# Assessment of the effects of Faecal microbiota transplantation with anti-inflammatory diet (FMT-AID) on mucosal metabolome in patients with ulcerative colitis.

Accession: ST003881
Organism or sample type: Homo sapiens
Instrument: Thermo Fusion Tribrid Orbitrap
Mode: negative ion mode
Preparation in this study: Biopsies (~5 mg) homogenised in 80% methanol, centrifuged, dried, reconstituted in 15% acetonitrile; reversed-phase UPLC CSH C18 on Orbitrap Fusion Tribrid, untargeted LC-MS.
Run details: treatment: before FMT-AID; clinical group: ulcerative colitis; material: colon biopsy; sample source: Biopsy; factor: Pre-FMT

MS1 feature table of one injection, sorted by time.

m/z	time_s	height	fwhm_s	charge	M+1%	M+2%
205.0118	507	7.4e3	11	-	-	-
171.1026	509	8.0e4	9	-	-	-
245.1396	509	4.8e4	11	-	-	-
328.0685	509	2.7e4	7	-	-	-
203.1290	509	2.5e4	7	-	-	-
211.0976	509	2.5e4	18	-	-	-
173.5394	509	2.4e4	14	-	-	-
312.1455	509	2.1e4	9	-	-	-
315.1352	509	1.7e4	7	-	-	-
381.1071	509	1.2e4	7	-	-	-
385.0932	509	1.1e4	21	-	-	-
130.9283	509	1.1e4	23	-	-	-
200.1292	511	7.8e4	9	-	-	-
202.9971	511	6.2e4	112	-	-	-
375.1663	511	2.5e4	11	-	-	-
254.0543	511	1.8e4	105	-	-	-
273.1710	511	1.4e4	12	-	-	-
100.9351	511	1.1e4	9	-	-	-
303.9137	511	9.1e3	28	-	-	-
255.0877	511	8.9e3	9	-	-	-
941.4457	512	7.7e4	7	-	-	-
289.1658	512	5.0e4	12	-	-	-
91.0128	512	4.3e4	11	-	-	-
361.1871	512	3.8e4	9	-	-	-
177.0556	512	3.4e4	12	-	-	-
506.2431	512	2.1e4	12	-	-	-
340.2130	512	1.7e4	9	-	-	-
359.1713	512	1.5e4	7	-	-	-
258.0205	512	1.5e4	101	-	-	-
245.0127	512	1.4e4	101	-	-	-
391.1976	512	1.1e4	7	-	-	-
239.0927	512	9.9e3	30	-	-	-
275.0233	512	8.2e3	53	-	-	-
325.8623	512	7.8e3	20	-	-	-
411.0760	512	7.4e3	21	-	-	-
285.1709	512	6.7e3	12	-	-	-
272.0930	514	8.6e4	9	-	-	-
467.1686	514	4.1e4	9	-	-	-
383.1476	514	3.6e4	7	-	-	-
322.1145	514	3.0e4	228	-	-	-
